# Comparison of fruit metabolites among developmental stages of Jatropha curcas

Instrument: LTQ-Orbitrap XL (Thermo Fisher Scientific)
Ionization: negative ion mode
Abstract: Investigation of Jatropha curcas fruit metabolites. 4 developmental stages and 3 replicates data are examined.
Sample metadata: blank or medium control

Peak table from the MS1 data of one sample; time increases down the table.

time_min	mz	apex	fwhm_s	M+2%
44.40	775.547	3.4e5	440	-
44.43	749.531	7.7e5	502	-
44.43	699.216	1.1e5	74	-
44.64	750.534	3.8e5	477	-
44.64	199.079	8.1e4	26	-
44.67	218.965	6.5e4	27	-
44.70	160.956	4.1e6	16	-
44.78	160.956	3.9e6	11	-
44.99	1135.654	1.1e5	46	-
44.99	577.328	7.3e4	39	-
45.02	409.235	4.3e5	55	-
45.05	435.250	2.4e5	42	-
45.05	549.255	8.1e4	46	-
45.08	199.080	7.1e4	30	-
45.14	715.589	8.0e4	87	-
45.20	829.318	6.8e4	39	-
45.28	410.238	8.5e4	42	-
45.28	297.152	7.5e4	49	-
45.28	577.558	7.4e4	19	-
45.31	483.271	1.7e5	42	-
45.31	698.482	7.3e4	51	-
45.40	689.583	1.0e5	34	-
45.40	339.199	1.0e5	21	-
45.49	160.956	4.2e6	23	-
45.58	160.956	4.7e6	9	-
45.58	162.953	2.8e6	39	-
45.58	592.048	8.1e4	42	-
45.76	160.956	4.1e6	23	-
45.81	469.282	6.6e4	46	-
45.87	265.147	2.2e6	18	4
45.87	1095.472	1.2e5	19	-
45.90	907.725	1.2e5	14	-
45.96	208.063	2.0e5	325	-
46.20	207.059	2.1e6	124	-
46.26	218.961	6.6e6	102	-
46.26	160.956	4.1e6	19	-
46.26	697.479	1.3e5	472	-
46.26	613.226	9.7e4	25	-
46.26	264.967	9.6e4	16	-
46.26	411.097	6.8e4	34	-
46.29	162.953	2.8e6	57	-
46.37	992.685	8.5e4	69	-
46.37	700.208	6.5e4	39	-
46.49	160.956	4.2e6	12	-
46.67	739.526	1.7e5	558	-
46.79	431.219	1.5e5	28	-
46.82	678.395	9.9e4	37	-
46.82	297.152	7.7e4	19	-
46.85	551.253	7.1e4	19	-
46.90	160.956	4.4e6	21	-
46.93	577.232	8.0e4	9	-
47.08	199.078	8.0e4	21	-
47.11	699.216	1.2e5	81	-
47.11	594.961	8.5e4	12	-
47.23	160.956	4.1e6	19	-
47.29	199.078	8.3e4	147	-
47.32	577.334	6.7e4	21	-
47.35	162.953	2.7e6	34	-
47.38	218.961	5.3e6	164	-
47.38	160.956	4.2e6	21	-
47.58	715.220	1.0e5	62	-
47.70	199.077	7.6e4	37	-
47.73	162.953	3.0e6	14	-
47.85	700.209	7.9e4	41	-
47.85	1451.793	7.6e4	35	-
47.94	720.195	9.0e4	37	-
48.05	207.059	1.8e6	11	-
48.05	199.078	7.2e4	39	-
48.08	1051.283	1.9e5	645	-
48.11	162.953	2.7e6	28	-
48.14	435.250	9.1e4	46	-
48.20	941.779	6.4e4	7	-
48.23	160.956	4.3e6	9	-
48.38	577.107	6.8e4	32	-
48.44	199.078	7.3e4	14	-
48.58	699.216	9.7e4	111	-
48.61	615.223	7.1e4	71	-
48.64	199.081	7.8e4	16	-
48.67	160.956	4.4e6	23	-
48.67	162.953	2.8e6	39	-
48.67	207.059	1.9e6	58	-
48.67	449.311	9.8e4	95	-
48.67	834.359	6.9e4	44	-
49.00	473.281	7.2e4	35	-
49.05	866.298	1.2e5	186	-
49.08	199.084	7.6e4	23	-
49.14	719.191	2.2e5	439	-
49.20	311.168	2.2e5	51	-
49.23	753.578	6.7e4	62	-
49.26	160.956	4.1e6	32	-
49.38	993.691	7.6e4	25	-
49.41	162.953	2.4e6	12	-
49.41	199.083	7.6e4	25	-
49.44	867.290	9.3e4	161	-
49.50	199.085	8.3e4	27	-
49.61	207.059	1.7e6	187	-
49.70	309.173	1.3e6	16	-
49.73	951.751	1.3e5	14	-
49.73	1139.497	6.3e4	14	-
49.82	716.593	7.5e4	16	-
